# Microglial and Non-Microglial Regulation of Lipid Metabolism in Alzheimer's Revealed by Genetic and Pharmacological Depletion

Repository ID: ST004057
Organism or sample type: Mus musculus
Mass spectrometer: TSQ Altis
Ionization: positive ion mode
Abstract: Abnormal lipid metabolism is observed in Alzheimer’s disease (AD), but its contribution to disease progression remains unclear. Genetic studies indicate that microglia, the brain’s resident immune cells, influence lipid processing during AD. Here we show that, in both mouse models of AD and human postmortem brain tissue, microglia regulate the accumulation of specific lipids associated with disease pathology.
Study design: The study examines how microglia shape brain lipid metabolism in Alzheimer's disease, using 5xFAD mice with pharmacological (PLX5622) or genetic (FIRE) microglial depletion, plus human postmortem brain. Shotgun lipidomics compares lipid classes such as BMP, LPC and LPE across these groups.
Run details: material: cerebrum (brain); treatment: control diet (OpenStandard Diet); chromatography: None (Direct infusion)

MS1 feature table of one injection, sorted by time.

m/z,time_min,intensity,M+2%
868.4,0.05,4.6e5,-
874.1,0.08,2.0e5,-
628.7,0.08,1.7e5,-
612.8,0.08,1.4e5,-
911.3,0.09,2.8e5,-
989.4,0.09,2.4e5,-
626.9,0.09,2.0e5,-
690.1,0.11,2.9e5,-
861.0,0.11,2.5e5,-
976.8,0.11,2.4e5,-
650.6,0.11,1.9e5,-
940.6,0.12,2.5e5,-
939.7,0.12,2.1e5,-
645.6,0.13,5.2e5,-
876.8,0.13,2.7e5,-
996.4,0.13,2.7e5,-
852.3,0.13,2.4e5,-
658.2,0.13,1.8e5,-
823.1,0.15,3.3e5,-
915.1,0.15,3.2e5,-
896.4,0.15,3.2e5,-
886.6,0.15,2.7e5,-
946.8,0.15,2.3e5,-
601.8,0.15,2.0e5,-
962.7,0.15,1.9e5,-
897.1,0.16,3.2e5,-
717.9,0.16,3.0e5,-
603.2,0.16,2.6e5,-
907.2,0.16,2.5e5,-
891.3,0.16,2.4e5,-
641.8,0.16,1.7e5,-
961.9,0.16,1.6e5,-
663.0,0.16,1.1e5,-
629.2,0.17,2.5e5,-
931.0,0.17,2.4e5,-
659.0,0.17,1.9e5,-
716.0,0.17,1.4e5,-
625.4,0.19,3.1e5,-
690.3,0.19,2.9e5,-
844.9,0.19,2.7e5,-
